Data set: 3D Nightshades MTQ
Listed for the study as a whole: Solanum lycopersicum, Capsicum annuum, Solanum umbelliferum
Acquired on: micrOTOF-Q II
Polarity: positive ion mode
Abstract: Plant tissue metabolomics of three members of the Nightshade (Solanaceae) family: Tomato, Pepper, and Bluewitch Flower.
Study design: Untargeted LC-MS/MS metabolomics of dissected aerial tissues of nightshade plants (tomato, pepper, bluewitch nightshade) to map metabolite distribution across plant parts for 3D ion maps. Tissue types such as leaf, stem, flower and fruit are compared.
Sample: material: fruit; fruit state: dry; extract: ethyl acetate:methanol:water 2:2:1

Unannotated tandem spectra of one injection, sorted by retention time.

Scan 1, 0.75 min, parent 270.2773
270.281 / 100
164.033 / 48
136.059 / 27
141.072 / 9
165.046 / 8
137.060 / 8
268.136 / 8
102.054 / 6
251.028 / 6
222.108 / 6
116.064 / 6
105.072 / 6
204.108 / 6
190.083 / 6
98.971 / 6
210.040 / 6
110.062 / 5
163.051 / 5

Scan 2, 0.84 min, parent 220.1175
119.072 / 100
158.096 / 84
207.127 / 66
162.129 / 57
117.058 / 52
143.069 / 39
118.061 / 37
105.068 / 33
176.106 / 32
124.045 / 30
103.050 / 21
130.065 / 19
91.054 / 17
177.154 / 16
108.082 / 14
107.056 / 12
208.123 / 12
184.088 / 11

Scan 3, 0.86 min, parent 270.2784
270.279 / 100
105.068 / 18
222.108 / 14
120.080 / 9
268.135 / 8
227.249 / 7
181.035 / 7
146.102 / 6
207.035 / 6
114.091 / 5
252.022 / 5
121.030 / 5
217.117 / 5
224.102 / 5
155.093 / 5
152.071 / 5
103.060 / 4
108.073 / 4

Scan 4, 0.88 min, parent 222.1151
119.073 / 100
162.128 / 67
158.095 / 65
118.064 / 46
207.126 / 41
120.078 / 33
176.108 / 23
117.059 / 22
91.050 / 19
143.071 / 15
121.030 / 14
105.069 / 14
130.065 / 14
103.053 / 13
208.130 / 13
159.099 / 13
160.110 / 12
132.078 / 10

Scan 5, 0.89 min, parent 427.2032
177.055 / 100
145.028 / 60
427.201 / 27
343.170 / 24
265.156 / 21
323.163 / 18
188.071 / 18
248.126 / 16
178.059 / 14
344.171 / 11
353.172 / 11
120.080 / 10
189.100 / 9
413.191 / 9
389.172 / 8
176.105 / 8
117.034 / 7
146.049 / 6

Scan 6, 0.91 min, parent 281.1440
133.027 / 100
161.023 / 80
123.078 / 38
193.051 / 38
120.083 / 21
134.030 / 18
165.053 / 16
105.037 / 10
194.055 / 9
221.077 / 7
150.031 / 6
124.080 / 6
140.106 / 6
121.030 / 6
145.029 / 6
147.044 / 6
119.047 / 6
91.050 / 5

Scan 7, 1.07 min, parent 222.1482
222.151 / 100
162.128 / 42
207.126 / 36
149.120 / 9
163.134 / 6
208.126 / 5
114.057 / 4
119.070 / 3
177.150 / 3
95.053 / 3
176.142 / 3
123.046 / 3
136.069 / 3
179.033 / 3
207.040 / 2
105.070 / 2

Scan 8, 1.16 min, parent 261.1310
261.135 / 100
145.029 / 19
246.168 / 17
177.055 / 8
117.035 / 8
149.058 / 8
132.072 / 7
109.025 / 7
142.060 / 6
170.059 / 5
215.055 / 5
225.086 / 5
214.128 / 4

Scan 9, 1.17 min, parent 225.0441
207.031 / 100
179.036 / 41
151.041 / 30
123.043 / 11
208.031 / 8
152.041 / 8
133.029 / 8
105.029 / 6
121.032 / 5
114.093 / 5
109.025 / 5
95.046 / 4
91.053 / 3
122.030 / 3
191.963 / 3
178.031 / 2
180.038 / 2

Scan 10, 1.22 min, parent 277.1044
275.111 / 100
217.102 / 30
140.105 / 13
162.056 / 8
102.122 / 7
192.069 / 5
170.074 / 4

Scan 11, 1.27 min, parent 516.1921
188.072 / 100
146.061 / 30
189.074 / 21
177.057 / 17
265.157 / 16
205.095 / 9
170.064 / 8
145.026 / 8
159.095 / 7
132.042 / 6
178.063 / 6
311.121 / 6
200.087 / 5
144.083 / 4
207.040 / 4
365.056 / 4
271.062 / 3
347.123 / 3

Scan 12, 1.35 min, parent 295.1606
175.038 / 100
147.045 / 81
119.048 / 45
207.064 / 43
120.077 / 26
161.106 / 16
179.072 / 15
145.036 / 14
125.057 / 10
278.079 / 10
148.059 / 9
129.034 / 9
151.039 / 9
176.040 / 8
100.074 / 8
208.076 / 7
116.070 / 7
162.031 / 7

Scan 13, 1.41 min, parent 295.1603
175.039 / 100
147.044 / 74
119.049 / 62
207.065 / 59
292.157 / 13
161.105 / 12
120.077 / 11
136.073 / 10
176.041 / 9
208.069 / 9
100.073 / 8
168.063 / 8
260.109 / 8
164.047 / 7
151.073 / 7
160.020 / 6
162.031 / 6
165.047 / 6

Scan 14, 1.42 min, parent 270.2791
270.280 / 100
251.021 / 71
233.009 / 62
121.028 / 36
107.014 / 23
234.011 / 17
149.022 / 16
205.020 / 15
137.025 / 12
223.113 / 12
122.026 / 12
252.027 / 7
135.008 / 7
177.022 / 6
226.248 / 6
224.168 / 6
131.016 / 6
150.059 / 5

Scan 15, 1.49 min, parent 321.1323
319.137 / 100
145.027 / 33
261.134 / 28
177.057 / 23
277.129 / 23
231.080 / 14
149.060 / 11
302.124 / 10
117.033 / 10
262.137 / 10
132.079 / 10
163.042 / 9
230.081 / 8
233.140 / 8
303.123 / 8
93.068 / 6
259.111 / 6
244.098 / 6

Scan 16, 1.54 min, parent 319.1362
319.138 / 100
277.130 / 48
261.129 / 17
278.132 / 13
302.126 / 10
259.121 / 10
262.132 / 9
231.086 / 7
132.080 / 7
123.053 / 7
268.089 / 7
120.083 / 6
121.056 / 6
284.115 / 6
230.088 / 5
144.073 / 5
157.092 / 5
246.084 / 5

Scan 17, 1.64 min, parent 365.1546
363.165 / 100
136.063 / 89
365.159 / 75
204.126 / 49
177.056 / 42
305.157 / 35
145.028 / 33
205.123 / 16
362.193 / 13
306.161 / 10
309.182 / 8
190.086 / 8
137.062 / 7
148.060 / 7
147.044 / 7
248.130 / 7
273.089 / 6
290.178 / 6

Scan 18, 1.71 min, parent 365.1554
363.164 / 100
305.157 / 26
147.044 / 4
306.165 / 4
177.056 / 2
119.045 / 2
172.097 / 2
97.033 / 1
362.192 / 1
219.106 / 1

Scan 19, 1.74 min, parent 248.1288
248.129 / 100
121.028 / 52
93.068 / 24
91.051 / 23
110.095 / 22
94.071 / 5
122.028 / 5
147.043 / 3
111.091 / 2
191.068 / 2
95.072 / 2
128.107 / 2
204.107 / 2
123.027 / 1
138.054 / 1
158.096 / 1
92.052 / 1

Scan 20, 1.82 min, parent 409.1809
409.184 / 100
407.189 / 32
349.185 / 15
124.042 / 3
151.037 / 2
350.181 / 2
283.083 / 2
121.034 / 1
268.092 / 1
272.098 / 1
201.029 / 1
203.060 / 1
152.073 / 1
161.083 / 1
205.094 / 1
163.047 / 1
216.088 / 1
245.085 / 1

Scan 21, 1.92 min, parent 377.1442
109.099 / 100
137.058 / 21
243.087 / 20
356.185 / 16
374.190 / 13
221.102 / 13
332.230 / 12
187.088 / 11
219.115 / 11
375.191 / 11
294.103 / 11
173.129 / 9
99.097 / 8
268.092 / 8
124.040 / 7
125.057 / 7
147.044 / 7
329.140 / 6

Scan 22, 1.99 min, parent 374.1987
109.101 / 100
356.192 / 16
110.103 / 14
371.164 / 10
235.169 / 10
99.078 / 9
127.110 / 8
95.085 / 7
137.096 / 6
133.100 / 5
119.085 / 5
357.188 / 5
175.151 / 4
120.084 / 3
132.010 / 3
93.070 / 3
122.025 / 3
217.157 / 3

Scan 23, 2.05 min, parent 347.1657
347.170 / 100
137.062 / 14
145.029 / 9
91.050 / 9
93.064 / 8
117.031 / 7
138.069 / 7
213.063 / 7
329.141 / 7
153.091 / 7
181.070 / 7
232.096 / 7
257.096 / 7
344.161 / 7
310.125 / 6
300.104 / 6
345.142 / 6
332.147 / 6

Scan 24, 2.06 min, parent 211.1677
95.046 / 100
109.099 / 66
195.095 / 64
137.094 / 50
119.082 / 16
196.100 / 13
93.062 / 11
105.070 / 10
200.109 / 10
107.088 / 9
110.100 / 8
179.896 / 7
126.091 / 6
153.050 / 6
136.115 / 5
167.061 / 5
168.078 / 5

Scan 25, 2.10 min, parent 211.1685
195.094 / 100
95.045 / 17
196.104 / 12
109.099 / 11
93.069 / 9
137.097 / 8
94.061 / 6
155.076 / 6
110.093 / 5
167.071 / 5
91.052 / 5
168.083 / 5
104.057 / 4
119.082 / 4
153.060 / 4
120.082 / 3

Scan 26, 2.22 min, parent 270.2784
153.018 / 100
147.044 / 36
225.105 / 23
119.048 / 20
134.054 / 6
107.042 / 6
91.054 / 6
123.056 / 5
189.055 / 4
198.094 / 4
148.042 / 4
179.033 / 3
196.077 / 3
217.007 / 3
180.081 / 3
140.068 / 3
154.018 / 3
124.040 / 3

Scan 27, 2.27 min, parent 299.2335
282.210 / 100
299.237 / 83
147.117 / 31
264.199 / 23
165.130 / 17
236.208 / 14
283.211 / 13
211.134 / 12
229.141 / 12
119.084 / 9
192.140 / 9
130.061 / 8
148.121 / 8
254.122 / 8
109.065 / 7
175.110 / 6
106.070 / 6
121.102 / 6

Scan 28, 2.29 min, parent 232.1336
232.135 / 100
93.068 / 52
105.032 / 47
110.096 / 35
91.051 / 27
92.055 / 6
106.037 / 3
217.054 / 3
94.067 / 2
111.099 / 1
147.094 / 1

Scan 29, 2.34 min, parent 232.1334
232.133 / 100
93.069 / 32
110.095 / 27
105.032 / 25
91.052 / 24
106.039 / 4
188.101 / 2
94.072 / 2
122.058 / 1
155.054 / 1

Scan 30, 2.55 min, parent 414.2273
109.100 / 100
179.034 / 33
299.093 / 14
110.104 / 6
127.111 / 5
414.224 / 4
180.039 / 3
300.089 / 3
257.084 / 2
128.115 / 2
275.214 / 2
120.071 / 2
165.023 / 1
219.149 / 1
147.045 / 1
393.197 / 1
108.055 / 1
153.094 / 1

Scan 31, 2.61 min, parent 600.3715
268.084 / 100
250.073 / 86
109.100 / 66
600.372 / 46
124.039 / 39
430.130 / 27
106.029 / 25
251.075 / 17
113.059 / 14
269.079 / 12
127.040 / 12
127.110 / 10
110.099 / 10
422.319 / 10
133.094 / 10
302.078 / 9
107.031 / 9
99.044 / 9

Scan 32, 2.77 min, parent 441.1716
397.184 / 100
287.040 / 67
439.227 / 57
289.056 / 54
355.172 / 33
398.183 / 31
245.061 / 21
288.044 / 17
279.168 / 14
105.067 / 13
243.049 / 12
235.129 / 12
290.055 / 11
165.015 / 10
275.098 / 10
261.042 / 10
203.052 / 9
137.055 / 9

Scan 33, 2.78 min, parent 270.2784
270.280 / 100
153.019 / 44
133.095 / 12
93.068 / 11
147.046 / 10
91.052 / 6
119.050 / 5
120.093 / 5
255.074 / 5
172.119 / 5

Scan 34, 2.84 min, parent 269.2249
145.101 / 100
105.069 / 76
200.156 / 62
119.083 / 59
93.068 / 54
121.099 / 42
214.172 / 40
213.160 / 38
227.186 / 38
160.130 / 35
222.166 / 35
143.084 / 34
159.122 / 30
146.105 / 27
171.120 / 27
130.060 / 23

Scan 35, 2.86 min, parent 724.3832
124.112 / 100
458.331 / 59
724.391 / 28
142.119 / 28
459.337 / 25
461.351 / 18
177.053 / 17
239.145 / 12
477.343 / 12
145.029 / 10
125.117 / 10
440.310 / 10
207.059 / 9
97.027 / 8
109.105 / 8
146.054 / 8
265.167 / 8
460.350 / 7

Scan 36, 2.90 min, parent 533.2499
207.067 / 100
433.194 / 59
175.038 / 44
270.281 / 35
431.213 / 18
337.171 / 17
351.102 / 17
447.208 / 16
434.214 / 15
147.047 / 14
231.056 / 14
175.124 / 14
173.132 / 13
97.024 / 12
287.053 / 12
121.105 / 12
145.102 / 12
247.129 / 11

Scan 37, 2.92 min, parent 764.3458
301.074 / 100
301.222 / 55
227.180 / 36
255.212 / 17
286.051 / 16
159.118 / 16
119.084 / 14
121.099 / 14
302.222 / 13
422.238 / 13
231.139 / 13
133.098 / 13
302.075 / 13
161.133 / 12
105.067 / 11
157.101 / 10
172.045 / 10
107.085 / 10

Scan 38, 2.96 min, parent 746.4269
746.432 / 100
345.244 / 41
277.178 / 21
256.217 / 18
113.059 / 17
406.327 / 17
346.245 / 15
255.212 / 14
105.071 / 13
325.116 / 12
437.274 / 11
407.338 / 11
369.232 / 10
207.069 / 10
163.072 / 9
124.040 / 9
286.054 / 9
301.076 / 9

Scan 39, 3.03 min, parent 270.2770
270.280 / 100
119.085 / 19
159.114 / 12
105.070 / 11
118.072 / 10
133.103 / 10
145.104 / 10
131.081 / 8
143.085 / 8
185.132 / 8
213.167 / 8
107.083 / 8
157.095 / 7
142.083 / 7
171.119 / 7
199.147 / 6
95.080 / 5
130.072 / 5

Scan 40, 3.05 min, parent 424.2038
250.157 / 100
369.228 / 42
338.186 / 42
146.059 / 35
251.156 / 28
310.191 / 25
120.081 / 24
137.073 / 21
225.104 / 18
136.077 / 15
348.179 / 15
401.197 / 13
135.065 / 12
339.187 / 10
123.040 / 10
311.187 / 10
119.054 / 10
210.162 / 9

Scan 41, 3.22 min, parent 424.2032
146.061 / 100
250.153 / 58
120.083 / 54
136.076 / 29
95.047 / 28
116.072 / 28
380.199 / 26
369.244 / 25
274.155 / 23
137.070 / 21
128.050 / 18
148.049 / 18
281.127 / 18
283.138 / 18
210.158 / 17
310.195 / 17
401.722 / 17
225.094 / 16

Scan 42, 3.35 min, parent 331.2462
277.215 / 100
95.084 / 97
107.083 / 79
93.067 / 61
121.101 / 57
259.209 / 54
109.100 / 50
135.115 / 48
91.051 / 44
105.068 / 42
133.099 / 33
235.172 / 27
119.086 / 25
131.087 / 25
134.105 / 16
159.115 / 16
139.108 / 16
149.132 / 15

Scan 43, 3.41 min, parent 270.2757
153.018 / 100
270.280 / 44
147.044 / 27
243.063 / 14
91.050 / 13
159.115 / 10
119.054 / 10
107.087 / 9
105.067 / 7
145.100 / 7
213.158 / 7
157.101 / 7
142.083 / 6
95.047 / 6
133.099 / 5
253.043 / 5
185.139 / 5
131.077 / 5

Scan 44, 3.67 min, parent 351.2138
351.215 / 100
333.209 / 12
349.199 / 10
207.064 / 9
147.051 / 5
175.044 / 5
334.212 / 5
117.073 / 5
91.054 / 4

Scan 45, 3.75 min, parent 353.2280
353.229 / 100
351.212 / 18
175.037 / 5
136.076 / 3
119.048 / 2

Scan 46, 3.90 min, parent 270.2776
270.277 / 100
159.117 / 31
119.083 / 16
95.084 / 15
105.072 / 14
133.094 / 14
145.099 / 12
147.119 / 11
135.115 / 11
163.143 / 9
189.161 / 8
215.176 / 8
91.056 / 8
107.090 / 7
226.093 / 7
121.094 / 6
109.102 / 5

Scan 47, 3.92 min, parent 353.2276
133.118 / 100
144.081 / 87
91.056 / 81
351.207 / 75
175.145 / 56
179.081 / 56

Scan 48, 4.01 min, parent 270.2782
270.279 / 100
105.068 / 14
107.084 / 13
242.137 / 12
91.050 / 11
159.116 / 10
155.064 / 10
196.080 / 8
223.088 / 8
268.201 / 8
175.154 / 7
241.093 / 7
121.102 / 7
182.077 / 7
173.131 / 6
195.084 / 5
133.100 / 5
216.188 / 5

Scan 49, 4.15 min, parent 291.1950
233.156 / 100
191.143 / 80
107.048 / 43
119.083 / 21
95.083 / 16
173.132 / 14
234.159 / 14
131.085 / 14
207.142 / 14
111.080 / 13
157.105 / 12
133.098 / 12
121.098 / 9
149.105 / 9
158.110 / 9
123.079 / 8
192.143 / 8
105.067 / 8

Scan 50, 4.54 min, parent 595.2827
335.259 / 100
98.984 / 24
336.263 / 24
261.220 / 18
95.083 / 12
261.042 / 9
301.074 / 9
91.054 / 9
121.101 / 8
335.074 / 7
93.064 / 7
127.044 / 7
337.254 / 6
133.103 / 6
325.189 / 5
351.226 / 5
214.161 / 5
276.161 / 5

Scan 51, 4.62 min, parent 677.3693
261.224 / 100
335.256 / 38
243.213 / 22
262.228 / 15
95.083 / 15
336.260 / 12
93.066 / 11
135.119 / 11
279.234 / 11
353.268 / 10
121.101 / 9
107.085 / 9
123.118 / 7
244.219 / 7
159.118 / 7
133.095 / 6
109.099 / 6
173.131 / 5

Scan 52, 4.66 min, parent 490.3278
398.267 / 100
490.331 / 56
399.275 / 41
194.117 / 28
100.071 / 16
105.066 / 15
488.311 / 14
219.124 / 13
211.152 / 13
209.137 / 12
145.103 / 12
183.121 / 11
473.271 / 11
128.068 / 10
272.166 / 10
284.171 / 10
156.093 / 9
218.119 / 9

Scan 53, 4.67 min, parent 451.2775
147.045 / 100
249.187 / 83
250.193 / 29
95.083 / 18
119.080 / 17
167.068 / 15
231.159 / 14
135.110 / 12
123.077 / 12
157.102 / 12
145.109 / 11
131.083 / 11
171.114 / 11
148.050 / 10
297.124 / 10
107.082 / 10
251.191 / 10
315.118 / 10

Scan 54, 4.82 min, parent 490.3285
398.269 / 100
490.331 / 46
399.270 / 32
194.116 / 19
209.135 / 10
128.069 / 10
218.121 / 10
157.101 / 9
284.167 / 9
145.100 / 9
271.157 / 8
169.102 / 8
143.084 / 8
119.086 / 8
400.280 / 7
117.069 / 6
133.098 / 6
332.225 / 6

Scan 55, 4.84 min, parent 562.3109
337.275 / 100
128.072 / 82
226.050 / 79
338.279 / 35
263.239 / 31
109.028 / 16
95.084 / 15
207.036 / 15
109.098 / 13
98.981 / 11
300.081 / 11
100.074 / 11
135.117 / 11
225.034 / 10
317.068 / 10
111.036 / 10
155.014 / 10
107.084 / 9

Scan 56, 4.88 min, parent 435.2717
335.258 / 100
147.044 / 42
98.983 / 31
261.224 / 21
336.262 / 18
107.086 / 14
95.083 / 12
109.100 / 10
135.117 / 10
217.194 / 9
105.067 / 8
121.102 / 7
235.207 / 7
243.212 / 7
149.130 / 6
133.102 / 6
262.223 / 6
93.066 / 5

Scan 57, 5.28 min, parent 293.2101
107.049 / 100
91.052 / 57
93.068 / 44
149.094 / 37
105.069 / 34
117.066 / 32
275.197 / 30
131.086 / 19
119.085 / 19
276.204 / 15
121.092 / 13
125.093 / 13
94.074 / 12
108.052 / 11
133.093 / 10
129.070 / 9
145.102 / 9
150.094 / 8

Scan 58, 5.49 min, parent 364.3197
305.247 / 100
347.256 / 100
364.318 / 44
348.261 / 34
319.257 / 26
194.126 / 23
93.072 / 18
306.256 / 17
152.078 / 16
337.266 / 15
132.066 / 14
165.084 / 14
323.231 / 11

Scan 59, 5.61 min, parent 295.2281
277.215 / 100
105.068 / 57
95.047 / 55
91.052 / 50
107.082 / 39
93.067 / 32
165.127 / 28
249.225 / 27
119.084 / 23
133.099 / 19
278.220 / 18
109.070 / 18
231.207 / 15
151.110 / 13
259.205 / 12
179.144 / 11
147.112 / 10
121.101 / 10

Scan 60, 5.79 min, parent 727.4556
727.458 / 100
199.102 / 2
159.115 / 1
641.352 / 1
214.119 / 1
228.124 / 1
291.227 / 1
133.098 / 1
433.249 / 1
265.202 / 1
271.138 / 1
287.153 / 1
724.433 / 1
200.103 / 1
215.080 / 1
324.217 / 1
303.158 / 1
140.930 / 1
